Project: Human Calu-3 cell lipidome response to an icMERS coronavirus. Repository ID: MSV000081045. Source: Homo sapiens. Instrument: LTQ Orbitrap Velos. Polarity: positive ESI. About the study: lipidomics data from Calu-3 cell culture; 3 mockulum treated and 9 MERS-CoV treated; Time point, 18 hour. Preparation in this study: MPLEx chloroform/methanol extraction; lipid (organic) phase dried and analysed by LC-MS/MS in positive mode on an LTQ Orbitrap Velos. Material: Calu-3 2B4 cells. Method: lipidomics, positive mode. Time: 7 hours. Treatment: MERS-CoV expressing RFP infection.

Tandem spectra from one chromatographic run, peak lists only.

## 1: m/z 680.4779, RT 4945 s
m/z 485.3565 : 7%, 537.4311 : 9%, 568.4934 : 9%, 575.3624 : 9%, 595.2003 : 32%, 596.2043 : 23%, 598.5262 : 10%, 599.2598 : 15%, 604.5380 : 8%, 619.8472 : 8%, 620.5010 : 24%, 621.3450 : 28%, 622.6223 : 29%, 623.5938 : 10%, 624.5594 : 36%, 635.5298 : 13%, 644.4100 : 9%, 645.4978 : 11%, 662.5927 : 100%, 663.5673 : 70%, 664.5224 : 15%, 672.0814 : 8%.

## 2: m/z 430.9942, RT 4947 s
m/z 98.9837 : 100%, 104.9919 : 90%, 133.1559 : 4%, 184.9867 : 3%, 186.9946 : 4%, 204.2267 : 3%, 208.9529 : 50%, 210.9496 : 25%, 247.1544 : 3%, 282.1319 : 3%, 301.9406 : 3%, 311.2939 : 48%, 312.2979 : 12%, 316.9222 : 4%, 317.0074 : 3%, 318.9208 : 4%, 320.9177 : 6%, 342.0168 : 5%, 343.0143 : 13%, 361.0333 : 6%, 364.8657 : 5%.

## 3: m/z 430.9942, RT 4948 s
m/z 104.9927 : 8%, 209.0179 : 23%, 237.1357 : 19%, 307.2048 : 8%, 311.2881 : 70%, 312.3397 : 22%, 318.9286 : 39%, 320.8794 : 100%, 343.0576 : 26%, 346.2870 : 13%, 349.0164 : 42%, 370.4270 : 12%, 371.1746 : 28%, 372.1691 : 11%, 373.1414 : 36%, 385.4360 : 6%, 387.2696 : 7%, 388.8104 : 10%, 395.4544 : 10%, 412.3477 : 24%, 413.3591 : 63%, 414.3092 : 12%.

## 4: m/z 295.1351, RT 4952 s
m/z 97.0848 : 3%, 122.9827 : 6%, 137.0549 : 5%, 149.0678 : 4%, 157.0914 : 6%, 177.0553 : 4%, 178.9657 : 18%, 193.0553 : 6%, 195.0875 : 4%, 207.0540 : 13%, 209.1323 : 4%, 221.1578 : 9%, 235.1428 : 29%, 237.0677 : 25%, 238.1997 : 3%, 249.0938 : 7%, 253.1580 : 7%, 259.1834 : 15%, 267.2672 : 5%, 276.1524 : 4%, 277.1475 : 100%, 278.1031 : 13%.

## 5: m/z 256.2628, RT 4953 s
m/z 153.0471 : 6%, 155.9999 : 8%, 168.1403 : 7%, 173.9816 : 7%, 175.0851 : 8%, 179.0794 : 10%, 181.1627 : 5%, 182.1762 : 5%, 195.1432 : 10%, 196.1026 : 29%, 197.1124 : 7%, 198.0641 : 16%, 210.1270 : 11%, 211.1784 : 7%, 213.0519 : 13%, 214.0715 : 24%, 215.0537 : 16%, 220.1726 : 18%, 221.1939 : 8%, 228.1057 : 7%, 238.1215 : 100%, 239.1350 : 72%.

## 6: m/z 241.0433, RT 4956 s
m/z 139.9684 : 10%, 139.9971 : 66%, 140.9806 : 3%, 158.0082 : 4%, 163.9681 : 12%, 163.9970 : 32%, 177.0085 : 7%, 180.9945 : 20%, 181.0236 : 100%, 181.1696 : 9%, 181.9787 : 96%, 182.0088 : 4%, 182.9915 : 42%, 187.0038 : 4%, 199.0342 : 10%, 213.9921 : 4%.

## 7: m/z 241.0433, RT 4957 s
m/z 123.1257 : 3%, 179.0814 : 3%, 180.1693 : 5%, 180.9790 : 100%, 181.9204 : 48%, 183.1164 : 7%, 195.2081 : 10%, 199.1130 : 9%, 205.1873 : 13%, 222.1458 : 8%, 223.1264 : 56%, 224.2103 : 4%.

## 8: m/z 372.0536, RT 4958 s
m/z 104.9919 : 7%, 228.9010 : 100%, 314.0020 : 5%, 315.0105 : 32%.

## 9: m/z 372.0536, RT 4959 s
m/z 287.0115 : 9%, 289.9230 : 8%, 290.9267 : 6%, 312.3303 : 4%, 313.2443 : 5%, 314.0198 : 100%, 315.0279 : 10%, 353.3929 : 4%, 354.2692 : 11%, 355.3850 : 7%, 356.1324 : 4%.

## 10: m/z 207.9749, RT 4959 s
m/z 98.0955 : 1%, 116.9433 : 1%, 125.0705 : 6%, 148.1110 : 1%, 150.0087 : 1%, 151.1216 : 2%, 166.0859 : 5%, 190.1221 : 2%, 190.1591 : 1%, 191.0652 : 1%, 202.2586 : 1%, 207.9756 : 100%.

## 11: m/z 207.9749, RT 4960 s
m/z 70.0918 : 9%, 110.1128 : 6%, 122.0982 : 11%, 133.0881 : 16%, 137.1365 : 10%, 138.1054 : 14%, 147.9786 : 17%, 149.0761 : 15%, 151.1457 : 39%, 152.1538 : 8%, 161.0636 : 9%, 162.0112 : 6%, 164.1451 : 9%, 165.1146 : 51%, 166.0234 : 67%, 166.9697 : 42%, 179.1432 : 9%, 189.1479 : 45%, 190.0551 : 89%, 191.1370 : 100%, 193.1725 : 10%, 199.2400 : 16%.

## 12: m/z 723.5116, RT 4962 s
m/z 435.4048 : 12%, 450.2902 : 14%, 599.5896 : 62%, 600.6618 : 15%, 619.6452 : 14%, 625.5161 : 20%, 635.4573 : 12%, 638.5401 : 22%, 639.3463 : 27%, 641.4152 : 17%, 663.3366 : 91%, 664.4861 : 34%, 665.4535 : 37%, 666.2272 : 14%, 679.5509 : 13%, 680.5450 : 14%, 681.6575 : 27%, 687.7129 : 18%, 704.8152 : 32%, 705.6071 : 100%, 706.5297 : 66%, 707.5499 : 13%.

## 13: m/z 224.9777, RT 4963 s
m/z 111.0531 : 3%, 113.1331 : 3%, 123.0647 : 3%, 137.1584 : 4%, 141.0256 : 3%, 151.1212 : 6%, 152.1346 : 3%, 161.0383 : 3%, 164.0899 : 7%, 165.0905 : 15%, 167.1881 : 6%, 168.1449 : 10%, 179.0499 : 19%, 180.0072 : 4%, 182.1111 : 8%, 183.0811 : 21%, 183.8842 : 44%, 197.2202 : 8%, 206.2213 : 8%, 207.0926 : 100%, 208.1041 : 14%.

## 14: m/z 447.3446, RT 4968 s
m/z 85.0579 : 27%, 99.0092 : 23%, 141.0115 : 83%, 148.9240 : 9%, 289.0659 : 100%, 307.1690 : 38%, 387.1223 : 4%, 429.3743 : 7%, 431.0793 : 4%.

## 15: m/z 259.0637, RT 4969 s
m/z 99.0844 : 6%, 123.0874 : 6%, 149.0439 : 5%, 156.9921 : 37%, 175.0853 : 8%, 177.1071 : 16%, 185.1806 : 7%, 189.0949 : 8%, 199.1626 : 18%, 200.0941 : 7%, 201.1382 : 13%, 213.1932 : 11%, 214.2051 : 11%, 215.1451 : 7%, 216.1245 : 13%, 217.0157 : 100%, 224.1595 : 9%, 229.2083 : 5%, 231.2881 : 6%, 240.2079 : 32%, 241.1458 : 66%, 242.0854 : 18%.

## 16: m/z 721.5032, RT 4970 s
m/z 92.0720 : 6%, 94.9110 : 7%, 176.8917 : 7%, 184.0728 : 100%, 185.0766 : 11%, 193.2279 : 7%, 267.9491 : 8%, 272.1230 : 7%, 323.2578 : 8%, 335.3839 : 8%, 342.1603 : 9%, 400.9967 : 15%, 504.1102 : 7%, 601.8848 : 7%.

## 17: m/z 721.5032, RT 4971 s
m/z 184.0287 : 29%, 469.3663 : 13%, 485.3896 : 17%, 533.3907 : 11%, 579.1821 : 15%, 636.1242 : 37%, 637.0582 : 20%, 639.5115 : 53%, 647.2691 : 11%, 659.6260 : 15%, 660.6476 : 18%, 661.5482 : 78%, 662.7495 : 12%, 663.5847 : 51%, 665.5651 : 14%, 677.8193 : 10%, 678.5677 : 11%, 685.0177 : 11%, 685.8152 : 12%, 702.7285 : 25%, 703.6785 : 100%, 704.6494 : 43%.

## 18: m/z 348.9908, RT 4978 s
m/z 151.1496 : 8%, 177.0758 : 10%, 179.0149 : 8%, 186.9366 : 7%, 205.0811 : 10%, 247.1431 : 7%, 261.1026 : 14%, 263.9950 : 9%, 267.0981 : 27%, 275.1697 : 10%, 277.1214 : 10%, 287.2925 : 8%, 289.0572 : 40%, 291.2493 : 46%, 303.2044 : 8%, 305.2276 : 8%, 307.0130 : 12%, 313.2163 : 7%, 330.2847 : 16%, 331.3038 : 100%, 332.2884 : 16%, 340.2180 : 14%.

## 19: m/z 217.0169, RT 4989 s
m/z 59.0912 : 8%, 115.0364 : 7%, 147.0700 : 4%, 155.0507 : 41%, 156.1725 : 8%, 157.0471 : 100%, 157.9600 : 6%, 173.0818 : 42%, 175.2118 : 18%, 198.1814 : 4%, 199.0952 : 44%, 200.0459 : 4%.

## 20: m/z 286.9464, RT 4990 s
m/z 104.9043 : 100%, 173.0472 : 3%, 177.2034 : 7%, 182.1590 : 3%, 199.1480 : 5%, 203.2114 : 3%, 205.0110 : 19%, 209.0942 : 4%, 213.0869 : 10%, 225.9652 : 8%, 227.1383 : 12%, 228.9896 : 30%, 241.1427 : 4%, 243.3043 : 6%, 244.1441 : 4%, 245.0585 : 7%, 251.2130 : 5%, 255.1396 : 4%, 268.2234 : 18%, 269.2356 : 50%, 270.1782 : 8%.

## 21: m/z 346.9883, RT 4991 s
m/z 93.0483 : 18%, 104.9917 : 100%, 123.1162 : 19%, 161.0183 : 31%, 167.0690 : 19%, 179.1045 : 19%, 184.9848 : 22%, 187.9984 : 14%, 198.1058 : 18%, 286.9798 : 58%, 329.1684 : 25%.

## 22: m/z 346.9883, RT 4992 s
m/z 151.0664 : 15%, 186.9565 : 29%, 189.0332 : 7%, 201.2082 : 8%, 203.2048 : 10%, 233.1144 : 8%, 239.2990 : 8%, 264.9392 : 26%, 273.2235 : 10%, 286.1797 : 11%, 287.1060 : 64%, 289.0272 : 21%, 301.2411 : 16%, 302.2534 : 8%, 304.1172 : 9%, 305.0867 : 27%, 306.1020 : 12%, 311.1958 : 13%, 319.2213 : 17%, 328.2140 : 16%, 329.1754 : 100%, 330.1923 : 25%.

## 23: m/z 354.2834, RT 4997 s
m/z 102.9847 : 100%, 175.0796 : 54%, 294.2018 : 6%, 295.0831 : 4%, 296.2680 : 6%, 336.2585 : 25%, 337.2826 : 37%.

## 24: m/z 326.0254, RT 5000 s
m/z 98.9837 : 12%, 163.0339 : 3%, 223.9943 : 29%, 224.9785 : 52%, 233.0354 : 5%, 249.9735 : 13%, 266.0051 : 11%, 266.9861 : 100%, 267.0103 : 22%, 267.9928 : 7%.

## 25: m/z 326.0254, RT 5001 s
m/z 133.0142 : 5%, 164.1068 : 4%, 175.0105 : 4%, 181.0490 : 3%, 183.0947 : 5%, 197.0641 : 11%, 239.2477 : 5%, 245.0186 : 9%, 250.9999 : 28%, 253.1963 : 6%, 266.2129 : 7%, 267.0213 : 100%, 268.0587 : 5%, 269.1284 : 5%, 281.3022 : 4%, 285.2521 : 6%, 291.3408 : 5%, 308.2283 : 6%, 309.2357 : 22%, 310.2953 : 5%.

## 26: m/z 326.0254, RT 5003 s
m/z 222.9936 : 4%, 223.9779 : 7%, 224.9786 : 34%, 266.0055 : 43%, 266.9890 : 100%.

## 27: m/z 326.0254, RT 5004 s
m/z 181.0365 : 4%, 198.1443 : 3%, 205.1861 : 4%, 241.0991 : 4%, 243.9868 : 5%, 251.1304 : 5%, 252.1534 : 3%, 263.1875 : 5%, 265.1682 : 9%, 266.0293 : 100%, 267.0738 : 26%, 268.2013 : 6%, 280.2587 : 4%, 283.3456 : 5%, 284.1469 : 10%, 289.3546 : 5%, 290.1797 : 5%, 291.2620 : 3%, 307.2686 : 28%, 308.2194 : 34%, 309.2158 : 16%.

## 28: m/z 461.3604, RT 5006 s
m/z 85.1080 : 29%, 99.0738 : 38%, 141.0348 : 79%, 148.9679 : 17%, 155.0488 : 45%, 289.0345 : 87%, 303.0326 : 69%, 307.2276 : 59%, 321.2454 : 24%, 373.3751 : 15%, 379.1705 : 14%, 387.3062 : 18%, 401.1940 : 44%, 402.0817 : 15%, 403.2228 : 39%, 404.1868 : 9%, 419.1613 : 12%, 420.2681 : 10%, 425.2621 : 12%, 443.2844 : 100%, 444.3121 : 28%, 452.9414 : 29%.

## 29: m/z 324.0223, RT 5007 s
m/z 222.9762 : 17%, 238.9996 : 5%, 264.0028 : 42%, 264.9866 : 100%.

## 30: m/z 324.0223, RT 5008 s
m/z 107.9841 : 6%, 165.0375 : 7%, 179.1477 : 8%, 180.0209 : 12%, 193.1592 : 6%, 234.1189 : 7%, 235.1352 : 8%, 236.1786 : 7%, 239.0661 : 14%, 240.1301 : 6%, 263.2253 : 16%, 264.0771 : 62%, 264.9706 : 57%, 266.1492 : 23%, 278.3380 : 9%, 281.0864 : 8%, 282.2614 : 14%, 287.2869 : 11%, 288.2194 : 6%, 305.2457 : 58%, 306.2402 : 100%, 307.3245 : 25%.

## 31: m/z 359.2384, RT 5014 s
m/z 136.9709 : 11%, 162.9414 : 18%, 177.1113 : 18%, 178.9864 : 10%, 207.0888 : 11%, 229.1736 : 13%, 239.1456 : 18%, 245.0045 : 12%, 253.0296 : 18%, 271.1181 : 15%, 274.1072 : 16%, 277.0488 : 13%, 285.1321 : 17%, 287.1027 : 21%, 299.0017 : 46%, 300.2935 : 19%, 301.1532 : 42%, 315.1486 : 14%, 317.1245 : 41%, 323.2079 : 22%, 341.1707 : 100%, 342.2233 : 27%.

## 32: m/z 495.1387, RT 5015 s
m/z 259.0645 : 100%, 383.1407 : 9%, 439.2026 : 37%.

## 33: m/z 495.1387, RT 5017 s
m/z 259.0359 : 100%, 383.2216 : 4%, 407.3101 : 4%, 413.3130 : 9%, 434.4853 : 4%, 435.3253 : 9%, 436.7045 : 3%, 437.4370 : 4%, 439.2154 : 85%, 476.5411 : 8%, 477.5040 : 17%, 478.4525 : 5%.

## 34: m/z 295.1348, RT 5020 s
m/z 109.0989 : 6%, 123.0771 : 9%, 165.1992 : 5%, 177.1259 : 6%, 179.0046 : 17%, 193.1179 : 7%, 207.1038 : 13%, 219.1948 : 4%, 221.1856 : 12%, 231.2062 : 5%, 233.2169 : 4%, 235.0745 : 25%, 236.1492 : 10%, 237.1409 : 33%, 239.1638 : 7%, 249.2290 : 11%, 252.1497 : 6%, 253.1155 : 11%, 259.2519 : 9%, 267.1792 : 8%, 277.1730 : 100%, 278.2261 : 14%.

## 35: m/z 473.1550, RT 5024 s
m/z 103.0751 : 10%, 104.9921 : 14%, 116.9676 : 9%, 195.0359 : 72%, 219.1879 : 4%, 227.0431 : 4%, 236.0253 : 4%, 236.9213 : 4%, 237.0828 : 55%, 259.2715 : 3%, 267.1245 : 4%, 281.1330 : 4%, 296.9409 : 7%, 320.9620 : 4%, 361.1567 : 37%, 417.2186 : 100%, 428.9981 : 4%, 468.0922 : 4%, 468.5536 : 4%.

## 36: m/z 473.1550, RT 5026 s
m/z 194.9748 : 7%, 236.9929 : 100%, 289.0609 : 4%, 385.1902 : 9%, 387.8607 : 10%, 389.1529 : 4%, 391.0753 : 9%, 399.2694 : 5%, 413.2041 : 14%, 414.2047 : 4%, 415.2024 : 12%, 417.2227 : 73%, 429.4032 : 4%, 431.1509 : 3%, 437.1730 : 3%, 445.5157 : 3%, 454.3652 : 13%, 455.3835 : 28%, 456.3750 : 7%.

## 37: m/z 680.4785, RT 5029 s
m/z 379.1781 : 8%, 497.2449 : 8%, 562.7375 : 9%, 574.3030 : 11%, 595.4312 : 44%, 599.1993 : 20%, 603.4701 : 10%, 604.5049 : 9%, 608.7136 : 8%, 618.5692 : 9%, 620.2861 : 31%, 621.3077 : 22%, 621.9836 : 10%, 622.7476 : 33%, 623.7648 : 12%, 624.4394 : 39%, 636.7812 : 9%, 645.4852 : 9%, 661.9578 : 12%, 662.6222 : 100%, 663.5800 : 62%, 671.9260 : 8%.

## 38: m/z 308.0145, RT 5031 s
m/z 139.1218 : 8%, 149.0190 : 17%, 164.1918 : 8%, 178.0599 : 27%, 179.1186 : 12%, 179.9091 : 8%, 194.2185 : 9%, 219.1761 : 8%, 224.0037 : 8%, 237.2498 : 7%, 248.2394 : 47%, 249.1601 : 10%, 250.2416 : 22%, 251.2636 : 8%, 262.2352 : 16%, 264.3143 : 10%, 265.3272 : 19%, 267.0367 : 54%, 280.3111 : 12%, 289.2549 : 39%, 290.2693 : 100%, 291.2695 : 25%.

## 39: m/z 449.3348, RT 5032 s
m/z 104.9919 : 70%, 109.1008 : 66%, 123.0822 : 57%, 123.1177 : 66%, 138.0001 : 76%, 150.0250 : 55%, 169.9984 : 44%, 179.0270 : 100%, 190.9866 : 38%, 227.0473 : 65%, 266.9867 : 64%, 288.8328 : 45%, 292.6989 : 47%, 302.1595 : 51%, 330.9261 : 48%, 353.4326 : 45%, 397.1847 : 41%, 410.1523 : 46%, 424.4760 : 46%, 431.3124 : 44%, 431.4069 : 70%, 440.5415 : 43%.

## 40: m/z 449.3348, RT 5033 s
m/z 85.0950 : 12%, 141.1435 : 26%, 142.1634 : 19%, 267.0813 : 8%, 290.2101 : 16%, 291.1928 : 34%, 308.1534 : 10%, 309.1697 : 18%, 333.2029 : 8%, 349.2377 : 10%, 364.1229 : 8%, 367.1322 : 19%, 387.3969 : 12%, 389.2380 : 58%, 390.1092 : 14%, 391.2810 : 24%, 405.4126 : 9%, 407.1859 : 8%, 413.3817 : 9%, 431.3998 : 100%, 432.3744 : 14%, 433.2551 : 11%.

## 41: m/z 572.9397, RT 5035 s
m/z 311.1931 : 12%, 350.3062 : 11%, 383.2880 : 9%, 409.1832 : 16%, 425.4497 : 10%, 441.4093 : 14%, 443.2014 : 14%, 485.4448 : 15%, 488.1996 : 13%, 491.1536 : 20%, 499.4734 : 16%, 511.4121 : 13%, 512.4747 : 18%, 513.3075 : 54%, 514.3079 : 18%, 515.2844 : 36%, 528.7695 : 11%, 529.7552 : 10%, 554.4064 : 39%, 555.4388 : 100%, 556.5064 : 14%, 563.9447 : 17%.

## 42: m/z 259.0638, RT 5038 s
m/z 113.0972 : 6%, 121.0388 : 5%, 156.9878 : 30%, 173.1251 : 4%, 177.0389 : 3%, 185.1193 : 11%, 195.2394 : 7%, 198.1974 : 12%, 199.1398 : 26%, 200.1739 : 6%, 201.0905 : 7%, 202.2466 : 4%, 203.2556 : 4%, 204.2105 : 4%, 215.2018 : 7%, 217.0569 : 100%, 223.1352 : 12%, 231.1500 : 6%, 240.2138 : 22%, 241.1303 : 62%, 242.1239 : 19%.

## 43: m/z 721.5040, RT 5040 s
m/z 184.0261 : 29%, 407.4252 : 12%, 533.5087 : 14%, 537.7035 : 14%, 549.2898 : 16%, 577.3447 : 12%, 618.6862 : 19%, 635.4946 : 15%, 636.2845 : 40%, 637.0441 : 21%, 639.3337 : 31%, 647.4883 : 25%, 661.0827 : 23%, 661.7479 : 64%, 662.7307 : 20%, 663.8094 : 49%, 678.4713 : 16%, 685.6586 : 19%, 686.7640 : 12%, 702.8169 : 29%, 703.7397 : 100%, 704.6755 : 41%.

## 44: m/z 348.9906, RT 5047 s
m/z 151.0867 : 8%, 185.0807 : 6%, 186.9559 : 15%, 193.1410 : 6%, 207.2404 : 6%, 209.1231 : 8%, 233.1630 : 8%, 235.2374 : 6%, 243.1846 : 5%, 249.0623 : 8%, 267.0685 : 22%, 287.2233 : 6%, 289.0645 : 22%, 291.0544 : 19%, 303.2095 : 7%, 305.1903 : 9%, 307.1834 : 13%, 321.3719 : 12%, 330.2949 : 9%, 331.2917 : 100%, 332.2249 : 9%, 340.2939 : 6%.

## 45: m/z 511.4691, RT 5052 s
m/z 187.0052 : 15%, 279.1538 : 10%, 311.2375 : 24%, 323.1752 : 13%, 325.1924 : 12%, 329.3198 : 42%, 353.2734 : 12%, 381.3543 : 16%, 426.0078 : 17%, 427.1286 : 23%, 429.2182 : 39%, 437.2993 : 16%, 451.2548 : 76%, 452.2242 : 12%, 453.2105 : 70%, 455.2616 : 22%, 468.2808 : 12%, 475.4789 : 10%, 481.4459 : 10%, 493.3454 : 100%, 494.3487 : 61%, 502.9243 : 78%.

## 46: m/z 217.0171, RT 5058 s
m/z 59.0908 : 14%, 83.0703 : 4%, 111.0882 : 8%, 114.9829 : 7%, 129.0623 : 7%, 133.1765 : 4%, 135.0516 : 4%, 147.0950 : 3%, 155.1003 : 42%, 156.1187 : 6%, 157.0742 : 100%, 158.1570 : 12%, 159.0898 : 7%, 161.1730 : 5%, 172.1946 : 5%, 173.0428 : 37%, 175.1162 : 22%, 176.0669 : 3%, 189.1369 : 4%, 199.0631 : 49%, 200.1255 : 4%.

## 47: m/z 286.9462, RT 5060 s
m/z 104.9919 : 100%, 177.0670 : 10%, 204.9560 : 4%.

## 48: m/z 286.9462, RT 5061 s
m/z 104.9011 : 100%, 155.0560 : 5%, 171.0368 : 5%, 177.0706 : 5%, 181.0269 : 5%, 199.1068 : 5%, 204.9728 : 13%, 213.1046 : 7%, 226.2240 : 3%, 227.1352 : 9%, 228.9660 : 27%, 241.2108 : 4%, 243.1375 : 8%, 244.1095 : 7%, 245.1501 : 7%, 245.9078 : 3%, 259.1693 : 6%, 268.2386 : 11%, 269.2004 : 24%, 270.0895 : 9%.

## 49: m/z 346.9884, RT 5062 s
m/z 104.9918 : 100%, 119.0506 : 18%, 121.1582 : 16%, 171.0826 : 15%, 267.1186 : 16%, 286.9802 : 46%.

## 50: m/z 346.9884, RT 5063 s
m/z 123.0884 : 6%, 177.1515 : 6%, 186.9819 : 13%, 203.1993 : 7%, 211.0277 : 7%, 221.1228 : 10%, 260.1321 : 6%, 262.0504 : 11%, 264.9861 : 13%, 275.1522 : 9%, 283.3408 : 6%, 285.2183 : 20%, 286.9344 : 30%, 289.1118 : 33%, 301.3351 : 12%, 303.2642 : 22%, 305.1008 : 19%, 311.1292 : 10%, 319.3223 : 16%, 328.2627 : 15%, 329.2456 : 100%, 330.2145 : 25%.

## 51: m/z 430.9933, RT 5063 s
m/z 98.9837 : 100%, 104.9919 : 51%, 116.9694 : 3%, 208.9527 : 23%, 210.9499 : 13%, 311.2938 : 79%, 312.2975 : 14%, 316.9253 : 4%, 342.0193 : 4%, 343.0139 : 7%, 361.0221 : 3%.

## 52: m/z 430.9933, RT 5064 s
m/z 104.9353 : 23%, 208.9659 : 16%, 211.0409 : 15%, 237.1319 : 24%, 259.0555 : 11%, 285.2074 : 9%, 311.3080 : 100%, 319.0107 : 43%, 320.9300 : 96%, 342.2554 : 10%, 343.1757 : 34%, 346.1952 : 18%, 349.0726 : 79%, 369.2002 : 11%, 371.3417 : 43%, 373.2538 : 32%, 387.3513 : 13%, 395.2547 : 18%, 403.6522 : 16%, 412.3353 : 34%, 413.3344 : 92%, 414.3379 : 16%.

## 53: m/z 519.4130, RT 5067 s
m/z 241.1050 : 7%, 281.1962 : 6%, 333.2711 : 6%, 379.1503 : 7%, 387.2638 : 5%, 431.3974 : 11%, 432.7370 : 6%, 434.1366 : 12%, 435.0632 : 9%, 437.1986 : 13%, 438.0959 : 8%, 445.2970 : 20%, 459.1822 : 47%, 459.9860 : 15%, 461.2435 : 25%, 462.2559 : 7%, 475.3839 : 9%, 477.3153 : 13%, 483.3977 : 14%, 501.4142 : 100%, 502.3582 : 23%, 503.3454 : 6%.

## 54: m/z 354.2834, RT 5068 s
m/z 103.0129 : 100%, 175.0777 : 53%, 266.2102 : 4%, 267.0612 : 3%, 269.1326 : 3%, 294.1288 : 5%, 295.2108 : 4%, 297.0774 : 3%, 318.3670 : 4%, 319.3161 : 4%, 336.2986 : 26%, 337.2656 : 26%.

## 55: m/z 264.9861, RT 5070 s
m/z 81.0523 : 6%, 95.0948 : 6%, 97.1139 : 5%, 109.1263 : 6%, 111.0790 : 5%, 123.1017 : 5%, 137.1114 : 10%, 149.1335 : 8%, 163.0839 : 5%, 165.1090 : 5%, 181.1322 : 4%, 191.0617 : 7%, 205.1043 : 10%, 207.1583 : 4%, 219.1815 : 6%, 221.1500 : 4%, 222.2567 : 4%, 223.0890 : 5%, 229.1259 : 9%, 246.1958 : 12%, 247.1895 : 100%, 248.2005 : 6%.

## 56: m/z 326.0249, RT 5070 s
m/z 222.9932 : 4%, 223.9778 : 8%, 224.9785 : 34%, 266.0054 : 42%, 266.9889 : 100%.

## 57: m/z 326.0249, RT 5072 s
m/z 137.1416 : 4%, 178.2162 : 4%, 233.2680 : 5%, 237.2285 : 3%, 238.1823 : 5%, 244.0535 : 5%, 265.1722 : 15%, 266.0266 : 100%, 267.0974 : 37%, 268.1764 : 4%, 280.2937 : 5%, 282.2613 : 4%, 284.2157 : 3%, 289.2235 : 9%, 290.2028 : 6%, 291.2882 : 3%, 298.2281 : 3%, 307.2740 : 31%, 308.2375 : 42%, 309.1216 : 15%.

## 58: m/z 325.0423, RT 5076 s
m/z 123.0678 : 4%, 180.9667 : 10%, 193.0153 : 6%, 207.1435 : 5%, 211.0737 : 4%, 219.1536 : 4%, 223.2827 : 7%, 243.0805 : 7%, 247.2267 : 4%, 251.1909 : 6%, 263.2469 : 5%, 264.1929 : 9%, 264.9958 : 100%, 265.9964 : 26%, 267.0573 : 34%, 279.2564 : 8%, 281.2916 : 4%, 283.1834 : 8%, 289.2857 : 12%, 306.2090 : 23%, 307.2170 : 99%, 308.2251 : 12%.

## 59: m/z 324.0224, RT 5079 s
m/z 179.0261 : 12%, 180.0129 : 10%, 196.1466 : 6%, 206.1250 : 6%, 209.0358 : 8%, 235.1910 : 10%, 236.1465 : 6%, 239.0293 : 19%, 249.2798 : 6%, 261.3227 : 13%, 263.1572 : 20%, 264.0915 : 83%, 265.0598 : 51%, 266.1061 : 22%, 267.0998 : 10%, 280.2421 : 7%, 281.1998 : 9%, 282.0591 : 17%, 289.3239 : 6%, 305.1960 : 53%, 306.2075 : 100%, 307.2271 : 31%.

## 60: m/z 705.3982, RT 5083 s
m/z 184.0731 : 26%, 259.0642 : 100%, 453.2168 : 6%, 469.3276 : 27%, 579.3602 : 9%.
